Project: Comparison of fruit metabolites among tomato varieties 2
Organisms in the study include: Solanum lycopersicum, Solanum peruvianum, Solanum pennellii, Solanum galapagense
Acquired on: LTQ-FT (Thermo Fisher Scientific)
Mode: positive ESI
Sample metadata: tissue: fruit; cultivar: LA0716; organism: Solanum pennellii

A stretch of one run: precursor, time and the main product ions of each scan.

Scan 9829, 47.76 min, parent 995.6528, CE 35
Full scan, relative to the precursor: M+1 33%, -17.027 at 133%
832.0164 999; 768.3367 725; 551.3501 440; 506.3486 427; 819.7255 400; 822.0896 259;
767.6863 253; 431.2368 211; 864.2731 195; 533.4825 117

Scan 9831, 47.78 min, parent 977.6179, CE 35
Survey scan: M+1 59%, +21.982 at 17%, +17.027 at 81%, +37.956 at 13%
949.4938 999; 437.8305 847; 546.3946 829; 691.6118 279; 536.4609 162

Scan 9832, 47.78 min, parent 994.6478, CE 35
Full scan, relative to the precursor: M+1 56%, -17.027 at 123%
769.0233 999; 629.2324 966; 980.7507 948; 588.3810 542; 907.1311 524; 593.3641 372;
976.4255 326; 819.4902 273; 831.9232 212; 966.3149 200

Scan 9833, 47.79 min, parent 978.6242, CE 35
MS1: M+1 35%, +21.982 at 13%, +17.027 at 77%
816.5417 999; 654.5699 804; 786.7795 171; 399.9267 120; 723.4552 108; 829.3290 69;
366.1063 67; 274.2058 63; 715.4322 51

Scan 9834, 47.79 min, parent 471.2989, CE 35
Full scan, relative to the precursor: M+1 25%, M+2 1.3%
299.0982 999; 369.2379 733; 383.1653 680; 197.0312 334; 280.9332 169; 155.1628 136;
211.1039 110; 285.1357 71; 215.1232 54; 351.0713 31

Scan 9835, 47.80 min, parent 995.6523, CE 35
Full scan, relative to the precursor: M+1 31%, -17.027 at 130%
659.1706 999; 767.4004 911; 743.5055 568; 907.0636 559; 715.2859 415; 579.6638 376;
785.5195 356; 889.7817 356; 864.5630 182; 654.6381 174

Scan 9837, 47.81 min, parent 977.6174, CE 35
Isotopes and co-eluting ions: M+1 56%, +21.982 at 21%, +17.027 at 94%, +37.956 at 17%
534.4768 999; 676.4684 882; 949.6411 603; 948.2914 583; 915.8211 539; 960.7727 251;
580.6501 235; 740.4677 196

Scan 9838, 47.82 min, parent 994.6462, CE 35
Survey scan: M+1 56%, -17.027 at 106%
863.6360 999; 727.8562 645; 338.6735 387; 962.6292 296; 624.1028 292; 500.4754 272;
739.2162 250; 754.5453 236; 725.7742 222; 976.5540 103; 785.5587 89; 819.5266 84;
767.0491 82; 360.2390 63; 523.8654 61; 451.4767 55

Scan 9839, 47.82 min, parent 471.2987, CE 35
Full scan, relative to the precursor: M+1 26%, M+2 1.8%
299.0485 999; 369.2514 674; 383.2207 642; 197.1176 321; 281.0849 123; 211.0588 98;
155.1386 87; 285.1697 61; 350.8884 51; 215.0083 43; 453.2946 35; 365.1180 20

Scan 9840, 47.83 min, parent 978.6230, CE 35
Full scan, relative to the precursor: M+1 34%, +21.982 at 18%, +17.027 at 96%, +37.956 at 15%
816.4346 999; 654.4501 400; 723.0480 84; 366.0436 62; 348.3329 59; 822.5516 56;
829.4644 51; 484.9943 47; 380.3656 41; 975.2360 39; 820.4624 34; 604.5797 33;
487.0574 29; 324.2641 23; 935.5965 22

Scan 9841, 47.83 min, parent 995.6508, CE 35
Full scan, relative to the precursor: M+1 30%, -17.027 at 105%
864.4752 999; 786.4968 585; 805.7189 408; 820.5647 398; 671.3159 203; 967.1704 186;
979.4072 161; 743.4885 159; 978.2318 143; 937.5618 136; 523.6305 126; 895.2677 108;
968.0718 102; 683.8369 85

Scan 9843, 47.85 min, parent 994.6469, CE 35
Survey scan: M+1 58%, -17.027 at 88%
863.3921 999; 831.9219 308; 864.7922 236; 892.6522 113; 530.2440 109; 881.9694 108;
976.3800 103; 475.1138 98; 695.7601 98; 819.9956 89; 709.7017 83; 907.4673 77;
625.2444 77; 556.4679 70; 782.4498 67; 837.4952 49; 684.4599 46; 713.3801 35;
966.9048 32; 342.3517 32; 617.3936 30; 853.5820 20

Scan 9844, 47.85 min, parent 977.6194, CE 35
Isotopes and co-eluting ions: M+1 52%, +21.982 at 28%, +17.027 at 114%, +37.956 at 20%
654.6268 999; 792.5793 514; 821.3911 410; 949.3323 259; 417.2445 253; 959.7232 228;
507.2408 201; 788.7377 180; 848.3765 174; 877.9604 142; 812.7430 124; 699.4476 111;
535.5416 107; 323.2029 82

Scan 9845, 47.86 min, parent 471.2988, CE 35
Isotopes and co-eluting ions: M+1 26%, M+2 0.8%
299.1628 999; 383.1045 868; 369.2120 747; 197.0974 409; 211.1392 136; 280.8366 125;
285.0631 124; 155.1401 94; 351.0509 58; 215.1576 57; 452.7474 53; 365.0743 23

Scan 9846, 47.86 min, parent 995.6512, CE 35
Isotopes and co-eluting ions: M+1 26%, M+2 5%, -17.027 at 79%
864.4695 999; 977.3414 278; 959.2529 220; 935.5179 197; 786.7073 179; 555.4387 149;
914.4835 115; 967.4677 100; 795.3651 58; 951.1018 58; 659.5522 54; 883.4528 48;
881.4420 45; 672.6357 45; 713.3138 36; 832.1829 30

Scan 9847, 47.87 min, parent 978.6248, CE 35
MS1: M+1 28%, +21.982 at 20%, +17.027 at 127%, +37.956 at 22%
816.4412 999; 654.3741 477; 960.6479 249; 667.2200 240; 893.6356 201; 685.7762 201;
658.6899 193; 563.7750 179; 741.5763 178; 650.4047 166; 817.9738 134; 950.5981 129;
932.0132 126; 348.3758 109; 934.1083 106; 384.1890 100; 712.2192 73; 726.3583 70;
510.0984 59; 916.5424 59; 825.0736 53; 700.3552 52

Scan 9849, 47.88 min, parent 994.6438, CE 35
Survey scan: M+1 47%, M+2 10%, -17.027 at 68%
863.4879 999; 976.7996 194; 966.4615 159; 684.4425 150; 807.6350 130; 454.8752 126;
636.5308 125; 929.9478 107; 831.8145 105; 864.8136 102; 722.2852 88; 683.5713 61;
931.7534 57; 638.3221 55; 768.4588 53; 593.4049 49; 653.7927 46; 562.6997 43;
931.1095 41; 558.0432 37; 973.2889 34; 695.8578 33

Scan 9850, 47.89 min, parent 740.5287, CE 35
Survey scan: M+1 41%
599.3746 999

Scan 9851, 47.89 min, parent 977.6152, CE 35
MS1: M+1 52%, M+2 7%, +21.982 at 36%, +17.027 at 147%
931.1886 999; 959.7960 492; 949.5654 304; 699.2706 231; 577.3010 191; 846.6094 155;
923.4655 144; 712.3113 139; 602.4053 123; 339.2446 116; 797.2253 113; 815.0998 104;
653.3819 83; 701.5988 71; 475.4719 69; 543.8181 66; 891.7944 66; 437.2183 44

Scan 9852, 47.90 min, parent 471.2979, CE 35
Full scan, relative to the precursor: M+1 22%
299.2043 999; 383.2486 933; 369.1967 677; 197.0519 356; 280.9385 184; 211.1888 162;
285.1382 116; 215.1212 46; 415.3343 28; 317.2650 26; 462.0796 26; 452.6701 25;
453.4602 25; 351.3671 24; 229.0460 21

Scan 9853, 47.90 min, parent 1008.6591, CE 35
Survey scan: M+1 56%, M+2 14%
653.6290 999; 913.7194 847; 590.5558 832; 850.1953 805; 937.7018 590; 988.5225 580;
723.5173 563; 949.5754 543; 752.5530 514; 666.4185 381; 597.6108 365; 598.3960 345;
764.7712 268; 419.1873 267; 768.2391 226; 364.1344 204; 321.3061 201

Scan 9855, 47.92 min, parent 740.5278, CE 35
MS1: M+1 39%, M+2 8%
599.3763 999

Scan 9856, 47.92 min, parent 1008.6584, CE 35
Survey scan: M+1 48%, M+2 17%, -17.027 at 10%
791.6698 999; 896.4241 808; 846.5984 631; 826.5178 629; 990.7548 613; 916.0468 540;
568.3068 412; 560.1041 134

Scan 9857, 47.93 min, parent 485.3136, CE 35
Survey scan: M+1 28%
197.0629 999; 397.2234 721; 313.1259 585; 369.0323 481; 383.1437 389; 299.0667 251;
285.1186 241; 280.9986 105; 215.0650 86; 350.9223 80; 365.0507 64; 211.1942 62;
295.0420 57; 183.0815 37; 378.9413 37

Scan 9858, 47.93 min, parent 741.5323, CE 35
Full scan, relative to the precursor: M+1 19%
600.4686 999; 599.5422 469

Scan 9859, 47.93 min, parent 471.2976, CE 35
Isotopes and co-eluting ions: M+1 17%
299.1143 999; 369.1757 928; 383.2503 831; 197.1346 450; 211.0411 210; 281.2274 116;
215.1104 80; 154.9654 73; 453.4905 61; 350.9948 61; 263.2471 32; 454.6939 28;
371.1814 27; 362.9968 26; 257.3057 26; 442.9071 25; 461.7244 24; 228.9427 23;
285.1518 23; 367.8178 20; 420.4261 20

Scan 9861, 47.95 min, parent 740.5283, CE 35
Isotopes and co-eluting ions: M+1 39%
599.4101 999

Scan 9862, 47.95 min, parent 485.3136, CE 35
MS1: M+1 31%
197.0568 999; 369.1524 658; 313.1690 639; 383.1066 525; 397.2315 500; 299.2031 234;
285.1664 169; 211.0869 102; 224.9220 80; 350.9311 75; 281.2159 74; 155.0602 72;
364.7595 52; 378.7088 45; 215.0373 39; 183.2212 39; 294.8951 34

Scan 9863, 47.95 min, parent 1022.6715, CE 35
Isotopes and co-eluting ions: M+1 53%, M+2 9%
635.5081 999; 858.9635 881; 521.9167 564; 627.5284 477; 506.7751 375; 1005.6289 193;
833.5973 154; 567.1815 101

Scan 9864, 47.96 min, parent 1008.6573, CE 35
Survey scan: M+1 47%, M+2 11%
832.8412 999; 938.2330 643; 955.7069 590; 817.4310 496; 303.2718 480; 854.5708 332;
891.1998 318; 745.5541 257; 846.5587 131

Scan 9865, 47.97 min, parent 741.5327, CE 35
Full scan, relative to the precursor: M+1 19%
600.4434 999; 599.5342 147

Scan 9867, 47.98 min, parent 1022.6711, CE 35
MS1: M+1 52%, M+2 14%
777.9943 999; 845.6508 638; 708.2557 437; 1004.6077 284

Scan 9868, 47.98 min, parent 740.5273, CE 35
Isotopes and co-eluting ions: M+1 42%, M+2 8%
599.4193 999

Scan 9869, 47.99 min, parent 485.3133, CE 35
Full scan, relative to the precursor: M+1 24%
197.0291 999; 397.1484 701; 313.1985 684; 369.1955 632; 383.2121 599; 299.1685 252;
285.1532 140; 364.8745 115; 155.1432 105; 210.9092 103; 295.0101 92; 215.1045 91;
281.1189 85; 350.8731 82; 224.8909 63

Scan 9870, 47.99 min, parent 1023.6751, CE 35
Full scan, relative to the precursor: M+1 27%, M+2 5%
977.8911 999; 508.9203 601; 505.5931 558; 1006.6038 513; 738.4388 405; 617.2520 338;
791.0186 323; 801.4348 241; 549.4325 232; 699.3619 203; 952.6731 160

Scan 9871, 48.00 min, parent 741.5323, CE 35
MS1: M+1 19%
600.6076 999; 599.9430 472

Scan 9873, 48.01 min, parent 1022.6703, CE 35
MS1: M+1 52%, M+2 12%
890.1991 999; 766.6274 933; 738.1478 850; 890.9586 771; 986.4922 685; 679.1380 641;
911.2087 434; 994.5715 353; 438.5046 229; 424.0622 182; 809.7617 180

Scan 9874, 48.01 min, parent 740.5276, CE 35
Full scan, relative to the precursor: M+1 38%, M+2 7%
599.4033 999

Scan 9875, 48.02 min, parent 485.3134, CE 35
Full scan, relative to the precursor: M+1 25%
197.0339 999; 313.1501 651; 383.1483 631; 369.2073 543; 397.2045 506; 299.0908 282;
281.0480 126; 210.9746 97; 295.1421 87; 285.1280 62; 224.9258 61; 350.8914 41;
215.1186 39; 155.0322 36; 365.1659 26

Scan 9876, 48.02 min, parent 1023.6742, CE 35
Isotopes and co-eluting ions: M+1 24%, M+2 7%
570.3833 999; 1005.6427 707; 835.4543 618; 335.2151 436; 952.7928 413; 857.8016 379;
529.3204 233; 675.1064 211

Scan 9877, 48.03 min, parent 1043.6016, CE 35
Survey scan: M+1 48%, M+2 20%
747.7076 999; 1024.8241 960; 1000.4675 636; 607.6492 519; 833.1096 490; 930.6548 450;
687.3891 417; 705.7261 338; 759.2241 287; 496.8997 237; 641.9092 178; 632.1590 169;
791.6284 164

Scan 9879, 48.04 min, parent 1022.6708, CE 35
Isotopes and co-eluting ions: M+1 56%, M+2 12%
799.5126 999; 778.0522 933; 706.1469 731; 873.4578 704; 434.1400 388; 725.8308 340;
741.5293 304; 328.3596 226; 952.9507 226; 690.8590 182; 667.2746 127; 949.6265 100

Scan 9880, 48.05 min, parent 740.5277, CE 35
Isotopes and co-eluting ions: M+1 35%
599.4022 999

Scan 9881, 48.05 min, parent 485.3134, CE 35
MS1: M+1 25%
196.9826 999; 383.1220 884; 397.1680 588; 313.2088 543; 299.2148 482; 369.2532 360;
210.9539 109; 215.0290 108; 285.2186 97; 281.2079 95; 364.9393 86; 295.1515 67;
350.9201 51; 277.1112 40; 183.0162 35; 155.0963 33; 225.0244 27

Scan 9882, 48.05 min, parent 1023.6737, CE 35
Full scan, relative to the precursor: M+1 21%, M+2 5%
331.3235 999; 621.6152 928; 952.5603 809; 890.9507 710; 882.3204 615; 476.1900 285;
934.8131 268; 1003.1663 135

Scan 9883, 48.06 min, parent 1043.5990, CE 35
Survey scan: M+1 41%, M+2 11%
485.7885 999; 763.2094 579; 815.3281 566; 1015.2632 520; 1013.1996 509; 998.6018 499;
911.0221 488; 833.1990 475; 991.5227 386; 955.4692 312; 353.1278 247; 576.1188 240;
494.0856 237; 783.0811 225; 981.9536 205; 632.5765 173; 590.3060 124; 700.3318 114

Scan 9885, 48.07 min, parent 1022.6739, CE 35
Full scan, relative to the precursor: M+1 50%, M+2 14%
869.0393 999; 889.9531 908; 890.8004 799; 609.3417 581; 918.2773 511; 778.0895 429;
738.3531 389; 509.7096 377; 780.4624 351; 773.9469 343; 932.2882 337; 693.8672 312;
965.5194 282; 672.8629 266; 908.8186 159

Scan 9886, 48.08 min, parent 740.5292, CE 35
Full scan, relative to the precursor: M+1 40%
599.4241 999

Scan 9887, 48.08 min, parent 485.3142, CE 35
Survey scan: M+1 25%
383.2258 999; 197.0471 931; 299.1781 621; 397.1553 541; 313.1992 342; 211.0803 155;
369.2354 145; 364.8844 123; 285.1407 104; 295.0443 77; 215.0709 55; 280.8853 42;
169.1303 26; 183.0647 24; 467.2588 23; 228.9025 21

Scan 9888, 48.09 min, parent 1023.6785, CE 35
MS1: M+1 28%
780.3262 999; 426.0776 653; 748.4351 472; 741.7636 260; 1006.0266 199; 742.6700 167

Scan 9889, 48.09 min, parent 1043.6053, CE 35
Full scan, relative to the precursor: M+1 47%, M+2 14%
817.0820 999; 706.2372 470; 963.4307 374; 446.5151 272; 687.0663 226; 523.2958 219;
985.7113 206; 579.4959 171; 485.3363 122

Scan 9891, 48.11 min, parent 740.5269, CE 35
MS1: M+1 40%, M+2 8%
599.3983 999

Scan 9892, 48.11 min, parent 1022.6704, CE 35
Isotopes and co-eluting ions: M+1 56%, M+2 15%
890.1163 999; 708.4994 730; 670.3379 707; 740.6895 651; 869.8531 622; 710.4712 590;
778.0801 521; 877.0499 494; 720.6240 493; 853.6737 458; 668.6116 399; 978.5864 372;
419.4358 272; 560.2192 201

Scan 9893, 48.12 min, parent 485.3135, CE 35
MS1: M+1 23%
383.1489 999; 197.0187 808; 397.2870 544; 299.2065 530; 313.2338 221; 364.7993 121;
211.0146 115; 285.1147 89; 369.2553 75; 295.1201 72; 215.1426 71; 280.8670 45;
183.1077 33

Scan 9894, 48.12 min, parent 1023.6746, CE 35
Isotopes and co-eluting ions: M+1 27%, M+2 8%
920.4779 999; 897.8257 972; 814.5842 792; 726.2192 527; 658.5409 469; 664.2589 384;
565.9178 370; 882.8873 299; 935.2063 180

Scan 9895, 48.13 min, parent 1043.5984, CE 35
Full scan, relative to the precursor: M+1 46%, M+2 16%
606.9890 999; 1015.5975 761; 535.0288 724; 990.0754 684; 485.3722 619; 833.5725 584;
608.3158 422; 687.6310 363; 789.6046 356; 839.5747 336; 309.2327 331; 817.4818 299;
419.2349 252; 720.7094 252; 686.9931 203; 843.3789 187; 929.5149 185; 624.0190 176;
632.3043 164; 596.1816 148; 403.7368 139; 598.1708 121

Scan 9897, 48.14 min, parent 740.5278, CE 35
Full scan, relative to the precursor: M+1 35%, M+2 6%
599.4697 999

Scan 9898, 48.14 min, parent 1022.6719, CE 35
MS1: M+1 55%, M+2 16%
696.5732 999; 666.0130 496; 595.6987 434; 890.0857 421; 730.7345 421; 741.4732 306;
843.4790 228; 964.4729 218; 791.1643 199; 891.0256 146; 567.1349 102

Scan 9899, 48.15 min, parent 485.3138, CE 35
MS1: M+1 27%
383.1042 999; 197.0604 817; 299.0460 614; 397.2835 548; 313.2320 199; 285.0947 172;
364.8090 146; 211.0256 109; 369.0520 75; 215.2294 74; 295.1756 66; 280.9850 49;
378.7934 45; 183.0857 38; 154.9586 32; 466.5602 25

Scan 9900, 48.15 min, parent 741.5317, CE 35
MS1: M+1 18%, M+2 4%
600.4716 999; 599.6682 236

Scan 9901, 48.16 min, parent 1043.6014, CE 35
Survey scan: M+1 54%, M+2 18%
763.4280 999; 485.3857 988; 699.3580 796; 419.1292 643; 833.5636 581; 607.2306 401;
779.6531 287; 675.0862 265; 496.4523 258; 709.6221 166; 829.9891 155

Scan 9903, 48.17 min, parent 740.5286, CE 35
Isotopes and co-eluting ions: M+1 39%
599.4311 999

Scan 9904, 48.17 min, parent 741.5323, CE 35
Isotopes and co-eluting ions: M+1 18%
600.4802 999; 599.5662 354
